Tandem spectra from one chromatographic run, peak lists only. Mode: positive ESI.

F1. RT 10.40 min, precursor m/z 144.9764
103.9571 2
114.9556 2
115.9639 2
121.9663 100
122.9727 2
123.9592 2
131.9598 21
132.9694 2
133.9811 2

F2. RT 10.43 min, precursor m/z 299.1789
82.9433 6
90.9757 6
184.8903 12
253.1720 7
254.1740 5
258.8872 8
259.1648 6
272.1446 5
299.1813 100

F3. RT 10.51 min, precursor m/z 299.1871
115.9640 34
162.0465 26
162.9116 25
165.0138 30
177.0031 25
213.0135 37
217.0780 32
230.9869 37
231.0559 32
233.1133 26
233.9561 22
253.1762 100
261.2153 29
275.8738 30
282.0674 28
285.1827 30

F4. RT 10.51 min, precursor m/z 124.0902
83.0585 2
98.0759 1
107.0577 1
124.0865 100
